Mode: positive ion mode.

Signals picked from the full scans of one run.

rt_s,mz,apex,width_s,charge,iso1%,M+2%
227,658.922,3.7e3,3,-,-,-
227,946.900,3.7e3,3,-,-,-
227,717.544,3.5e3,2,3,103,-
227,747.208,3.4e3,2,-,-,-
227,761.583,2.6e4,3,1,54,-
227,272.933,6.4e3,3,-,-,-
227,765.407,5.7e3,3,3,104,-
227,918.685,5.1e3,3,-,-,-
227,892.992,5.1e3,7,2,72,-
227,658.493,5.0e3,2,-,-,-
227,768.910,4.1e3,1,-,-,-
227,918.882,4.0e3,3,-,-,-
227,653.502,3.4e3,3,-,-,-
227,774.561,3.4e3,4,3,77,-
228,808.577,3.5e3,5,-,-,-
228,505.721,3.7e3,2,-,-,-
228,868.476,3.4e3,3,-,-,-
228,61.008,3.6e3,107,-,-,-
229,827.649,3.8e3,2,-,-,-
229,204.176,3.9e3,2,-,-,-
230,676.797,1.3e4,2,2,45,-
230,844.251,9.1e3,2,-,-,-
230,844.452,9.0e3,3,-,-,-
230,657.825,7.9e3,3,2,71,-
230,844.654,5.3e3,2,-,-,-
230,759.573,4.5e3,6,-,-,-
230,844.049,7.6e3,2,-,-,-
230,239.966,5.7e3,5,-,-,-
230,872.218,4.3e3,2,-,-,-
230,808.045,3.9e3,3,-,-,-
230,914.287,7.4e3,2,-,-,-
230,807.436,4.9e3,2,-,-,-
230,872.800,3.5e3,2,-,-,-
231,361.200,4.3e3,2,-,-,-
231,866.866,5.2e3,2,-,-,-
231,866.668,4.2e3,2,-,-,-
231,785.382,3.7e3,3,-,-,-
232,950.484,4.9e3,3,-,-,-
232,867.077,4.2e3,3,-,-,-
233,806.576,3.8e3,6,-,-,-
233,808.593,4.2e3,3,-,-,-
233,783.577,4.0e3,3,-,-,-
234,239.969,5.1e3,3,-,-,-
234,783.568,4.4e3,22,-,-,-
235,786.599,8.4e3,22,-,-,-
235,760.583,2.3e4,22,-,-,-
235,782.564,9.9e3,25,-,-,-
235,784.583,6.2e3,19,-,-,-
236,399.770,5.9e3,27,-,-,-
236,803.428,4.2e3,5,-,-,-
236,827.060,5.0e3,2,-,-,-
236,960.353,6.9e3,2,-,-,-
236,909.243,6.1e3,2,-,-,-
236,962.578,4.6e3,4,-,-,-
236,834.370,4.5e3,5,-,-,-
236,847.722,4.3e3,2,-,-,-
236,874.448,3.5e3,3,-,-,-
237,758.568,8.7e3,21,-,-,-
237,703.595,3.7e3,3,-,-,-
237,761.587,1.1e4,16,-,-,-
237,272.933,4.9e3,4,-,-,-
237,859.454,3.5e3,3,-,-,-
237,894.041,3.6e3,2,-,-,-
238,810.605,3.4e3,6,-,-,-
238,797.057,1.8e4,2,-,-,-
238,658.789,6.8e3,2,-,-,-
238,721.574,5.3e3,2,-,-,-
238,890.708,1.3e4,4,-,-,-
238,890.882,9.0e3,3,-,-,-
238,832.588,3.7e3,3,-,-,-
239,841.339,1.4e4,3,-,-,-
239,841.450,1.3e4,3,-,-,-
239,890.766,1.2e4,3,-,-,-
239,946.314,8.2e3,4,-,-,-
239,841.563,8.1e3,5,-,-,-
239,757.306,1.5e4,5,-,-,-
239,757.558,7.2e3,3,-,-,-
239,842.389,4.5e3,4,-,-,-
241,714.378,4.8e3,3,-,-,-
241,787.603,4.0e3,15,-,-,-
241,198.941,1.3e4,1,-,-,-
241,887.912,3.7e3,4,-,-,-
242,934.255,4.7e3,4,-,-,-
242,882.464,5.1e3,7,-,-,-
242,946.378,4.5e3,4,-,-,-
242,934.496,3.8e3,3,-,-,-
242,808.587,3.5e3,3,-,-,-
243,414.338,3.9e3,2,-,-,-
243,239.966,5.1e3,9,-,-,-
243,657.234,9.7e3,19,-,-,-
244,841.281,7.5e3,3,-,-,-
244,841.391,6.5e3,2,-,-,-
244,366.140,6.3e3,19,-,-,-
244,847.618,3.6e3,2,-,-,-
244,688.693,3.6e3,2,-,-,-
244,658.237,3.4e3,10,-,-,-
245,846.952,1.4e4,3,-,-,-
245,847.279,1.0e4,3,-,-,-
245,846.780,9.5e3,3,3,126,-
245,796.954,4.4e3,3,-,-,-
245,853.441,4.1e3,3,-,-,-
245,857.075,1.4e4,4,-,-,-
246,781.558,8.8e3,3,-,-,-
246,829.689,5.1e3,4,-,-,-
246,841.224,4.1e3,4,-,-,-
246,890.887,5.0e3,3,-,-,-
246,272.936,4.9e3,6,-,-,-
247,296.119,4.4e3,2,-,-,-
248,946.491,3.5e3,3,-,-,-
248,756.647,4.9e3,4,-,-,-
248,299.111,4.2e3,3,-,-,-
248,810.600,3.7e3,5,1,65,-
248,934.000,5.7e3,2,-,-,-
248,990.009,5.1e3,3,-,-,-
248,808.573,4.3e3,8,-,-,-
248,890.593,3.4e3,4,-,-,-
249,990.939,6.4e3,5,-,-,-
249,990.762,5.3e3,3,-,-,-
249,988.764,1.7e4,2,-,-,-
249,988.944,9.6e3,3,-,-,-
249,933.780,9.0e3,4,-,-,-
249,933.890,7.6e3,3,-,-,-
249,987.768,5.1e3,3,-,-,-
249,934.057,4.8e3,2,1,76,-
250,987.651,6.4e3,3,-,-,-
250,884.740,4.3e3,4,-,-,-
250,781.557,4.0e3,3,-,-,-
251,761.592,4.6e3,2,-,-,-
251,992.521,4.2e3,2,-,-,-
251,393.226,3.9e3,5,-,-,-
253,266.174,5.9e3,3,-,-,-
253,357.137,3.6e3,3,-,-,-
253,226.178,3.5e3,2,-,-,-
254,239.969,5.6e3,3,-,-,-
255,279.096,6.6e3,3,-,-,-
255,272.933,5.6e3,14,-,-,-
256,851.952,1.0e4,3,-,-,-
256,929.038,1.7e4,3,-,-,-
256,929.219,1.6e4,4,-,-,-
256,851.787,1.5e4,2,-,-,-
256,929.404,9.1e3,4,-,-,-
256,852.120,6.3e3,2,-,-,-
256,479.143,2.5e4,3,1,17,100
256,786.344,8.6e3,5,-,-,-
256,929.583,3.6e3,3,-,-,-
257,786.264,8.1e3,6,-,-,-
257,786.418,7.5e3,5,-,-,-
257,852.036,6.9e3,4,-,-,-
258,290.074,7.3e3,4,-,-,-
258,202.217,7.0e3,2,-,-,-
258,786.584,5.0e3,7,-,-,-
258,758.573,4.0e3,6,-,-,-
259,353.230,6.0e3,3,-,-,-
259,185.116,3.5e3,10,-,-,-
259,782.566,3.9e3,16,-,-,-
259,272.933,5.9e3,2,-,-,-
261,262.236,9.3e3,3,-,-,-
261,239.966,5.8e3,7,-,-,-
261,199.184,9.5e3,3,-,-,-
261,262.239,9.2e3,2,-,-,-
263,272.933,6.8e3,3,-,-,-
264,126.989,3.5e3,10,-,-,-
264,246.151,7.8e3,3,-,-,-
264,101.948,3.5e3,6,-,-,-
266,239.969,6.1e3,6,-,-,-
266,231.907,5.0e3,5,-,-,-
266,272.936,6.4e3,3,-,-,-
267,761.590,3.8e3,21,-,-,-
268,657.234,6.1e3,15,1,28,-
269,239.966,6.3e3,3,-,-,-
271,316.055,1.3e4,1,-,-,-
271,198.941,1.3e4,1,-,-,-
271,188.920,1.1e4,1,-,-,-
271,194.153,1.1e4,206,-,-,-
271,101.950,8.8e3,5,-,-,-
271,231.911,8.2e3,4,-,-,-
271,272.933,6.8e3,14,-,-,-
271,239.969,6.6e3,4,-,-,-
271,927.342,5.6e3,4,-,-,-
272,927.216,4.7e3,4,-,-,-
272,927.092,3.6e3,3,2,91,-
272,181.123,3.4e3,3,-,-,-
272,231.907,4.8e3,3,-,-,-
274,557.222,7.4e3,3,1,26,-
274,126.989,3.5e3,5,-,-,-
275,239.966,6.8e3,4,-,-,-
275,231.910,5.2e3,2,-,-,-
276,287.173,5.3e3,3,-,-,-
276,272.936,6.6e3,3,-,-,-
277,236.999,4.2e3,28,-,-,-
277,367.135,5.5e3,2,-,-,-
278,239.969,6.9e3,6,-,-,-
278,250.177,7.0e3,6,-,-,-
280,90.527,4.2e3,11,-,-,-
280,301.076,3.5e3,48,-,-,-
280,279.092,1.0e4,66,1,24,-
282,271.188,7.6e3,3,-,-,-
283,247.179,3.6e3,2,-,-,-
283,782.563,4.8e3,7,-,-,-
283,223.063,3.4e3,3,-,-,-
284,292.153,1.4e4,3,1,17,-
284,512.196,6.6e3,11,1,25,-
285,165.046,6.1e3,115,-,-,-
285,156.041,7.3e3,317,-,-,-
286,177.955,3.5e3,8,-,-,-
288,272.936,7.1e3,3,-,-,-
290,353.157,8.7e3,3,1,17,-
290,272.933,7.4e3,6,-,-,-
291,309.131,2.2e4,3,1,13,-
291,365.273,3.9e3,3,-,-,-
292,112.978,1.2e4,109,-,-,-
292,239.966,7.9e3,11,-,-,-
293,82.014,5.2e3,127,-,-,-
293,126.989,3.9e3,14,-,-,-
294,299.183,2.5e4,3,1,14,-
294,272.936,7.4e3,4,-,-,-
296,239.966,7.5e3,4,-,-,-
297,239.969,6.9e3,3,-,-,-
297,215.092,4.8e3,55,-,-,-
297,236.999,3.8e3,3,-,-,-
298,344.221,4.7e3,3,-,-,-
298,614.181,7.3e3,3,1,38,-
298,282.903,3.6e3,12,-,-,-
299,245.080,4.0e3,3,-,-,-
299,357.084,3.5e3,4,2,43,-
299,288.291,1.2e4,3,1,17,-
299,385.305,4.5e3,2,-,-,-
299,245.077,3.4e3,4,-,-,-
301,362.890,2.6e4,3,-,-,-
301,188.919,1.0e4,1,-,-,-
301,280.099,8.5e3,2,-,-,-
301,151.035,7.1e3,87,-,-,-
301,231.908,6.9e3,46,-,-,-
301,273.955,5.8e3,27,-,-,-
301,167.012,1.6e4,102,-,-,-
301,129.979,3.5e3,126,-,-,-
302,272.257,1.0e4,3,-,-,-
302,254.246,7.2e3,2,-,-,-
302,512.334,3.6e3,2,-,-,-
302,126.989,4.6e3,26,-,-,-
302,260.238,3.7e3,3,-,-,-
302,255.945,1.3e4,179,-,-,-
302,218.151,4.8e3,79,-,-,-
305,158.961,9.7e3,108,-,-,-
305,465.346,5.8e3,3,1,26,-
305,184.003,1.2e4,103,-,-,-
305,126.993,4.2e3,3,-,-,-
306,168.023,3.4e3,22,-,-,-
306,318.107,1.0e4,3,-,-,-
306,320.103,4.5e3,4,-,-,-
306,537.204,1.7e4,3,-,-,-
306,535.205,1.6e4,3,-,-,-
307,272.933,7.8e3,35,-,-,-
308,130.967,2.4e4,198,-,-,-
308,236.999,4.9e3,12,-,-,-
309,254.249,1.2e4,3,1,19,-
309,160.987,6.0e3,53,-,-,-
309,177.953,3.5e3,55,-,-,-
309,214.252,1.0e4,3,-,-,-
309,350.986,4.8e3,4,-,-,-
309,475.242,3.4e3,2,-,-,-
310,348.990,5.2e3,4,-,-,-
310,327.009,3.6e3,4,-,-,-
311,419.240,5.0e3,3,-,-,-
311,327.179,4.7e3,3,-,-,-
312,208.943,5.4e3,178,-,-,-
312,256.299,6.0e3,3,-,-,-
312,288.291,5.2e3,3,-,-,-
312,165.045,4.7e3,4,-,-,-
313,228.267,4.1e3,3,-,-,-
313,231.250,4.0e3,2,-,-,-
313,282.907,3.7e3,6,-,-,-
314,344.281,7.3e3,3,1,20,-
315,239.966,8.0e3,13,-,-,-
316,134.117,4.5e3,103,-,-,-
316,282.903,3.5e3,7,-,-,-
316,238.216,5.0e3,3,-,-,-
316,110.008,1.4e4,124,-,-,-
317,239.969,7.8e3,1,-,-,-
317,839.462,5.7e3,3,-,-,-
317,839.658,4.7e3,3,-,-,-
317,236.999,4.4e3,21,-,-,-
317,839.261,4.4e3,3,-,-,-
317,839.865,3.4e3,3,-,-,-
317,847.053,3.7e3,4,-,-,-
319,282.907,3.8e3,5,-,-,-
319,174.127,2.0e4,3,1,14,-
319,165.047,5.1e3,12,-,-,-
319,298.276,5.0e3,3,-,-,-
320,168.027,4.0e3,13,-,-,-
321,324.234,1.4e4,2,-,-,-
322,73.532,4.1e3,115,-,-,-
322,126.995,4.1e3,3,-,-,-
324,185.115,6.2e3,84,-,-,-
324,286.272,3.7e3,3,-,-,-
324,437.193,2.2e4,3,1,22,-
324,453.169,6.8e3,3,1,24,-
324,280.266,3.6e3,4,1,24,-
325,415.211,7.6e3,3,1,22,-
326,429.368,1.8e4,3,1,26,-
326,346.198,1.6e4,3,1,17,-
327,325.138,1.4e4,3,1,14,-
327,159.076,1.4e4,3,-,-,-
327,307.128,1.3e4,3,1,15,-
327,482.321,1.0e4,3,1,28,-
327,230.122,8.9e3,3,2,34,-
327,459.634,8.3e3,2,-,-,-
327,521.219,7.5e3,3,1,24,-
327,538.207,4.0e3,3,-,-,-
328,265.633,3.5e3,7,-,-,-
328,147.035,3.7e3,105,-,-,-
328,288.200,1.0e4,3,1,18,-
329,337.234,4.2e3,4,-,-,-
329,370.295,8.0e3,3,-,-,-
329,293.210,4.1e3,3,-,-,-
330,253.633,1.0e4,3,2,27,-
330,490.288,8.8e3,3,1,22,-
330,457.230,1.7e4,3,1,25,-
330,165.046,4.8e3,28,-,-,-
331,88.953,1.8e4,2,-,-,-
331,198.940,1.3e4,5,-,-,-
331,318.877,9.8e3,2,-,-,-
331,231.907,6.9e3,17,-,-,-
331,273.955,5.9e3,2,-,-,-
331,539.209,7.5e3,3,1,24,-
331,300.290,3.8e3,4,-,-,-
332,239.966,7.7e3,8,1,20,-
332,126.989,4.1e3,9,-,-,-
332,627.534,3.6e3,53,1,44,-
332,318.301,9.7e3,3,1,20,-
332,258.278,5.0e3,3,1,21,-
333,272.200,1.2e4,3,1,18,-
333,318.297,1.0e4,3,1,20,-
334,288.197,1.1e4,3,-,-,-
334,459.377,5.2e3,3,1,30,-
334,288.200,1.2e4,3,-,-,-
334,272.933,7.4e3,10,-,-,-
334,126.992,4.1e3,3,-,-,-
335,455.386,6.8e3,3,1,29,-
336,426.262,8.0e3,2,1,19,-
336,399.770,3.8e3,46,-,-,-
336,239.969,6.9e3,2,-,-,-
337,382.316,1.2e4,3,1,22,-
337,175.133,5.8e3,3,-,-,-
337,262.637,1.9e4,3,-,-,-
337,254.641,5.6e3,3,-,-,-
337,236.999,4.1e3,17,-,-,-
337,295.608,1.7e4,3,2,25,-
337,569.249,9.0e3,3,1,24,-
337,450.299,7.4e3,3,1,22,-
337,487.281,6.4e3,2,2,49,-
337,287.617,5.6e3,3,1,27,-
337,506.262,5.1e3,3,-,-,-
337,468.699,5.0e3,1,-,-,-
337,431.217,4.8e3,3,-,-,-
337,266.157,4.2e3,3,-,-,-
337,536.283,4.2e3,3,1,38,24
337,304.103,3.6e3,3,-,-,-
338,492.308,2.3e4,3,1,24,-
338,265.633,5.1e3,6,-,-,-
338,437.195,3.5e3,16,1,26,-
338,263.201,2.0e4,3,-,-,-
339,452.274,5.3e3,3,1,24,-
340,311.258,3.8e3,3,-,-,-
340,500.276,3.4e3,2,1,33,-
340,350.254,5.1e3,6,1,25,-
341,239.966,7.4e3,7,-,-,-
341,267.139,6.1e3,2,-,-,-
341,480.305,3.4e3,3,-,-,-
341,542.323,7.5e3,3,1,30,-
341,578.270,5.0e3,3,-,-,-
341,218.151,3.9e3,24,-,-,-
342,229.269,5.0e3,3,-,-,-
342,316.321,3.4e3,3,-,-,-
344,322.271,2.7e4,3,1,16,-
344,284.292,2.6e4,3,1,11,-
344,252.269,1.7e4,3,1,20,-
344,264.268,1.3e4,3,-,-,-
344,282.583,1.0e4,2,-,-,-
344,384.243,5.0e3,3,-,-,-
344,518.323,2.6e4,3,1,25,6
344,278.638,7.6e3,3,-,-,-
344,149.060,8.7e3,3,-,-,-
345,126.990,4.0e3,14,-,-,-
346,358.171,6.0e3,3,-,-,-
346,363.147,4.4e3,2,-,-,-
346,416.338,1.7e4,3,1,21,-
346,491.237,6.0e3,3,-,-,-
346,245.615,1.0e4,3,-,-,-
346,434.262,5.5e3,4,-,-,-
346,410.264,5.1e3,3,1,21,-
346,447.180,9.9e3,3,1,18,-
346,490.223,7.1e3,3,-,-,-
346,474.253,7.0e3,3,-,-,-
346,311.257,5.5e3,4,1,23,-
346,434.267,5.2e3,3,-,-,-
346,475.271,4.4e3,3,-,-,-
347,325.197,3.8e3,3,-,-,-
347,374.318,1.1e4,3,1,24,-
347,396.302,3.6e3,3,-,-,-
